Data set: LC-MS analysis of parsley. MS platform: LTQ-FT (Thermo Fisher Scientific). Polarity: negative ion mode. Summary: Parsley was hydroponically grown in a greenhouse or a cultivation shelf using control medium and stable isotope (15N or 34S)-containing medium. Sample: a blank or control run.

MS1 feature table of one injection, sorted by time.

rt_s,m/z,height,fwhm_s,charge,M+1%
4122,520.9699,7.4e2,311,-,-
4124,957.1381,8.7e2,26,-,-
4130,552.7140,9.0e2,26,-,-
4130,564.2794,7.5e2,17,-,-
4130,406.9020,6.8e2,23,-,-
4133,406.2709,1.0e3,63,-,-
4133,1105.9506,9.1e2,40,-,-
4133,219.8451,7.8e2,123,-,-
4133,409.2445,6.8e2,49,-,-
4136,357.2466,1.5e3,54,-,-
4139,345.4611,1.0e3,74,-,-
4142,690.9056,2.4e3,51,-,-
4142,552.7274,2.0e3,29,-,-
4142,425.1780,8.7e2,26,-,-
4142,368.4873,8.6e2,57,-,-
4142,345.4572,7.8e2,34,-,-
4142,344.9787,7.6e2,37,-,-
4145,482.4269,1.1e3,83,-,-
4145,450.7900,8.5e2,120,-,-
4147,1381.7802,1.8e3,32,-,-
4147,1105.4321,1.8e3,40,-,-
4147,786.4439,1.2e3,194,-,-
4147,552.7183,9.6e2,23,-,-
4147,517.4728,8.8e2,26,-,-
4150,749.4293,7.6e2,23,-,-
4153,789.6025,1.8e3,26,-,-
4153,502.4801,1.3e3,51,-,-
4153,451.0725,1.0e3,910,-,-
4153,520.0889,9.4e2,51,-,-
4153,394.8077,7.7e2,32,-,-
4156,518.0877,1.1e3,17,-,-
4159,520.2153,1.7e3,43,-,-
4159,371.2257,9.4e2,169,-,-
4159,551.1451,8.7e2,66,-,-
4159,844.0948,6.8e2,54,-,-
4162,517.5960,8.4e2,315,-,-
4165,789.6202,1.8e3,66,-,-
4165,345.4644,9.9e2,63,-,-
4165,325.1445,8.2e2,54,-,-
4165,359.2622,7.7e2,109,-,-
4167,690.9187,2.5e3,63,-,-
4167,502.4894,1.4e3,20,-,-
4167,921.2202,1.1e3,54,-,-
4167,368.4922,1.1e3,37,-,-
4170,408.2864,7.3e2,97,-,-
4170,392.2915,6.9e2,32,-,-
4173,451.0721,7.7e2,37,-,-
4176,493.1302,1.0e3,120,-,-
4176,345.4505,9.9e2,20,-,-
4176,921.1857,9.8e2,14,-,-
4176,554.1349,8.1e2,140,-,-
4179,453.2708,1.4e3,43,-,-
4182,552.7140,1.9e3,26,-,-
4182,536.0985,8.3e2,114,-,-
4185,395.2388,7.3e2,69,-,-
4185,957.1381,6.9e2,23,-,-
4187,1381.8049,1.7e3,11,-,-
4187,520.0899,1.0e3,34,-,-
4187,540.9744,8.5e2,32,-,-
4187,517.9687,7.9e2,66,-,-
4196,470.2425,8.7e2,111,-,-
4196,491.1329,8.6e2,66,-,-
4196,403.2154,6.8e2,77,-,-
4199,404.2552,1.0e3,97,-,-
4202,1106.0067,1.1e3,17,-,-
4202,787.4466,7.3e2,60,-,-
4207,520.2156,1.6e3,26,-,-
4207,518.0931,1.4e3,106,-,-
4207,420.2421,7.4e2,57,-,-
4210,303.1995,1.9e3,100,-,-
4210,394.8064,8.2e2,23,-,-
4210,449.2208,8.2e2,88,-,-
4213,419.2470,1.5e3,60,-,-
4213,502.4950,1.0e3,26,-,-
4213,353.2149,9.5e2,105,-,-
4213,407.2468,8.3e2,114,-,-
4213,325.1454,7.8e2,34,-,-
4216,564.2808,7.9e2,134,-,-
4222,518.0922,1.5e3,45,-,-
4222,570.1982,1.0e3,112,-,-
4224,280.9829,1.1e3,49,-,-
4227,325.1369,1.0e3,111,-,-
4227,443.2236,7.5e2,60,-,-
4230,552.7330,2.3e3,37,-,-
4230,1381.7834,1.9e3,40,-,-
4230,1105.4419,1.8e3,54,-,-
4230,345.4591,1.4e3,11,-,-
4230,502.4862,1.3e3,43,-,-
4230,921.2047,1.2e3,23,-,-
4230,394.8087,9.5e2,17,-,-
4230,290.1872,8.0e2,57,-,-
4230,221.8422,7.6e2,40,-,-
4230,240.3191,7.1e2,40,-,-
4233,559.8892,9.8e2,223,-,-
4233,520.0908,9.7e2,85,-,-
4233,520.0856,9.6e2,34,-,-
4233,844.0955,7.6e2,91,-,-
4233,803.5637,7.4e2,45,-,-
4233,481.5658,6.9e2,34,-,-
4236,347.2258,1.8e3,28,-,-
4239,502.4787,1.5e3,51,-,-
4239,368.4862,1.3e3,54,-,-
4239,467.2316,1.1e3,133,-,-
4239,345.4530,1.1e3,40,-,-
4239,345.2280,1.0e3,54,-,-
4239,325.1326,1.0e3,43,-,-
4239,482.4275,1.0e3,85,-,-
4239,280.9830,8.7e2,14,-,-
4242,552.7231,2.3e3,45,-,-
4242,789.5864,1.6e3,11,-,-
4242,425.1704,8.1e2,20,-,-
4242,394.8048,6.8e2,76,-,-
4244,292.9827,8.4e2,17,-,-
4244,368.4796,8.1e2,37,-,-
4247,376.9850,1.2e3,23,-,-
4250,1105.4201,1.9e3,40,-,-
4250,921.1870,1.2e3,25,-,-
4250,345.2281,9.5e2,68,-,-
4250,1106.0480,9.0e2,28,-,-
4256,1105.4393,1.5e3,23,-,-
4264,552.7265,1.8e3,26,-,-
4264,502.4796,1.2e3,34,-,-
4264,570.1984,1.2e3,31,-,-
4267,425.1885,9.5e2,43,-,-
4270,301.1205,8.7e2,31,-,-
4270,614.1850,7.9e2,31,-,-
4273,552.7411,2.0e3,31,-,-
4273,502.4940,1.2e3,28,-,-
4273,921.2199,1.1e3,43,-,-
4273,368.4960,9.4e2,37,-,-
4273,481.4585,7.5e2,31,-,-
4276,690.9106,2.5e3,26,-,-
4276,518.0925,1.1e3,20,-,-
4276,219.8454,7.3e2,37,-,-
4276,395.2389,6.9e2,43,-,-
4278,614.1446,2.5e3,34,-,-
4278,417.2313,2.0e3,379,-,-
4278,368.4921,9.6e2,51,-,-
4278,518.9652,7.0e2,40,-,-
4278,301.1213,6.9e2,14,-,-
4281,785.4503,1.1e3,60,-,-
4281,1106.0839,9.6e2,28,-,-
4281,460.6189,6.8e2,43,-,-
4284,371.2255,1.2e3,102,-,-
4284,219.8451,7.7e2,34,-,-
4284,551.1391,7.2e2,40,-,-
4287,391.2884,2.0e3,314,-,-
4287,1381.7986,1.8e3,23,-,-
4287,425.2120,7.9e2,26,-,-
4290,690.9219,2.5e3,40,-,-
4290,789.6218,1.9e3,14,-,-
4290,502.4936,1.2e3,26,-,-
4290,345.4660,9.3e2,40,-,-
4290,551.1452,7.8e2,74,-,-
4290,844.0947,7.6e2,26,-,-
4290,437.2571,6.9e2,37,-,-
4293,560.1691,7.7e2,150,-,-
4295,420.2421,8.5e2,68,-,-
4295,221.8424,6.8e2,54,-,-
4298,614.1645,2.5e3,25,-,-
4298,552.7501,2.1e3,62,-,-
4298,389.2363,1.5e3,196,-,-
4298,502.5015,1.3e3,26,-,-
4298,345.4734,9.9e2,26,-,-
4298,787.4471,9.1e2,79,-,-
4301,425.1964,8.2e2,23,-,-
4301,325.1502,8.1e2,26,-,-
4301,545.2607,6.8e2,17,-,-
4304,425.2030,8.4e2,20,-,-
4307,784.4475,2.0e3,205,-,-
4307,540.9748,9.6e2,43,-,-
4307,423.2782,6.9e2,79,-,-
4310,552.7276,1.9e3,11,-,-
4310,460.6121,8.0e2,42,-,-
4312,690.9135,2.5e3,23,-,-
4312,789.6113,1.9e3,28,-,-
4312,394.8123,1.1e3,31,-,-
4312,522.9644,9.9e2,42,-,-
4312,393.2231,7.4e2,65,-,-
4318,357.2465,1.6e3,85,-,-
4318,421.1414,7.3e2,20,-,-
4321,371.2256,1.4e3,56,-,-
4321,419.2468,1.2e3,47,-,-
4321,280.9829,1.0e3,34,-,-
4321,375.2933,7.6e2,76,-,-
4324,345.2281,8.7e2,59,-,-
4327,453.2525,2.1e3,172,-,-
4327,510.0302,1.1e3,22,-,-
4327,538.0955,9.4e2,127,-,-
4327,520.1039,8.1e2,67,-,-
4327,407.2650,7.3e2,65,-,-
4329,438.2530,1.3e3,23,-,-
4329,817.3433,1.1e3,17,-,-
4329,395.2384,9.2e2,25,-,-
4329,448.1612,9.0e2,20,-,-
4329,353.2153,8.7e2,56,-,-
4332,391.2884,2.2e3,45,-,-
4332,389.2727,1.9e3,188,-,-
4332,546.0073,1.8e3,23,-,-
4332,548.0041,1.7e3,25,-,-
